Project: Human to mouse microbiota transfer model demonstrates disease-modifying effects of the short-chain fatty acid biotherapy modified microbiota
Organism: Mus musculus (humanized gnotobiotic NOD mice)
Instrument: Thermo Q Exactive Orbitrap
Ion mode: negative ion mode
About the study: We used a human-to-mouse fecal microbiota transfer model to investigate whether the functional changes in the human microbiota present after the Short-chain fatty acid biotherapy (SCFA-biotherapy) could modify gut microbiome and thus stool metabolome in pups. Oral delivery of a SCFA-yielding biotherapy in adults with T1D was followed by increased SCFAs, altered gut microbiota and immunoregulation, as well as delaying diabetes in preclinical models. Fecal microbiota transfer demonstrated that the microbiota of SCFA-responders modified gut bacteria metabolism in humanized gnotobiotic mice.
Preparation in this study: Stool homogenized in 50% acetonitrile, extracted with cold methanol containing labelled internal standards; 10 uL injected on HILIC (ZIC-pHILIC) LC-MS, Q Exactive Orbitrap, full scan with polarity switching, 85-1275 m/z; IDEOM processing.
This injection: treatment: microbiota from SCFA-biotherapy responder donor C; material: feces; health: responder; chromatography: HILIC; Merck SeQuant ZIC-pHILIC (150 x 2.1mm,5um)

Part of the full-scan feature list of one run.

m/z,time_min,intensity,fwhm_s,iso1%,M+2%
237.0073,16.04,5.0e5,26,-,-
305.1353,16.04,3.0e5,21,-,-
160.0251,16.05,4.5e5,19,-,-
886.3074,16.05,3.0e5,16,43,-
291.0723,16.07,4.7e5,19,-,-
229.0116,16.07,3.1e5,26,-,-
305.0809,16.12,1.6e6,14,18,-
116.0174,16.12,5.7e5,18,-,-
281.1255,16.12,5.1e5,15,17,-
442.6505,16.12,4.5e5,16,32,-
286.0600,16.13,7.3e5,15,10,-
293.0455,16.13,5.5e5,16,-,-
317.1470,16.13,5.2e5,19,-,-
301.1165,16.13,3.4e5,24,-,-
236.0232,16.13,2.8e5,19,-,-
119.5055,16.13,2.5e5,11,-,-
268.0858,16.15,1.2e6,15,16,-
240.0182,16.15,1.1e6,19,10,-
258.0614,16.15,9.4e5,26,12,-
289.1403,16.15,6.9e5,22,-,-
267.0508,16.15,3.3e5,19,-,-
223.0458,16.16,2.1e6,17,8,-
359.0616,16.16,1.9e6,19,17,-
240.0512,16.16,1.6e6,17,13,-
321.0872,16.16,6.1e5,19,-,-
128.0175,16.16,5.1e5,16,-,-
255.0508,16.16,5.0e5,26,-,-
221.0124,16.16,4.6e5,16,-,-
219.0620,16.16,3.4e5,18,-,-
259.1296,16.16,3.1e5,13,-,-
284.0234,16.16,3.1e5,16,-,-
176.0281,16.16,3.0e5,19,-,-
379.0640,16.18,3.9e5,34,-,-
280.1040,16.18,2.8e5,19,-,-
212.0231,16.19,6.7e5,14,-,-
179.0273,16.19,3.4e5,16,-,-
255.1349,16.21,3.0e5,19,-,-
218.0668,16.23,1.3e6,16,8,-
259.0231,16.23,4.7e5,23,-,-
333.0822,16.23,3.6e5,26,-,-
327.1560,16.23,3.5e5,14,-,-
101.0243,16.24,2.0e6,19,6,-
323.0620,16.24,2.9e5,19,-,-
167.9971,16.26,1.4e6,15,-,-
333.0591,16.26,7.3e5,14,14,-
272.0900,16.26,2.7e5,16,-,-
359.1574,16.27,2.7e5,21,-,-
260.0231,16.29,7.2e5,18,-,-
421.1396,16.29,5.3e5,19,-,-
173.0090,16.29,4.5e5,18,-,-
182.9699,16.29,2.9e5,13,-,-
322.0604,16.30,2.9e5,16,-,-
371.0826,16.32,6.0e5,14,19,-
286.0026,16.32,5.8e5,19,-,-
231.0340,16.33,3.0e5,14,-,-
300.0126,16.35,5.0e5,18,-,-
352.0881,16.36,7.0e5,30,-,-
433.1807,16.36,4.8e5,26,21,-
275.1244,16.36,2.6e5,16,-,-
130.5247,16.38,4.8e5,17,-,-
247.0308,16.38,3.4e5,14,-,-
168.0301,16.39,1.0e6,16,10,-
291.1195,16.39,4.8e5,27,-,-
293.0995,16.39,2.9e5,17,-,-
381.2139,16.41,8.8e5,19,-,-
325.0923,16.41,8.3e5,16,15,-
122.0246,16.41,2.5e5,28,-,-
289.0330,16.43,3.1e5,18,-,-
309.1178,16.43,2.7e5,16,-,-
189.0039,16.44,3.2e5,13,-,-
114.5116,16.44,3.1e5,13,-,-
298.0806,16.44,2.8e5,15,-,-
315.1309,16.46,1.9e6,18,16,-
260.1249,16.46,1.8e6,14,10,-
437.1409,16.46,3.1e5,17,-,-
163.0247,16.46,3.0e5,35,-,-
276.0722,16.47,2.3e6,25,11,-
260.0343,16.47,1.1e6,15,11,-
328.0864,16.47,3.5e5,15,-,-
376.1726,16.47,3.5e5,16,-,-
178.0719,16.49,1.0e6,15,7,-
322.0775,16.50,7.4e5,18,-,-
327.0830,16.52,2.0e6,17,-,-
323.1457,16.53,1.5e6,16,17,-
203.0673,16.53,3.7e5,16,-,-
251.1399,16.53,3.4e5,17,-,-
261.1454,16.55,9.7e5,17,14,-
274.1046,16.55,8.9e5,21,14,-
295.1296,16.55,6.5e5,16,-,-
187.0246,16.55,6.5e5,16,-,-
161.0089,16.56,3.2e5,13,-,-
290.0879,16.58,2.2e6,19,15,-
367.1982,16.58,1.1e6,17,18,-
274.1405,16.61,5.0e5,16,-,-
303.1312,16.61,3.4e5,15,-,-
95.9856,16.63,2.6e6,57,-,-
353.0719,16.63,2.0e6,37,15,-
200.9417,16.63,6.2e5,83,-,-
135.0183,16.63,5.5e5,16,-,-
133.0036,16.63,2.8e5,13,-,-
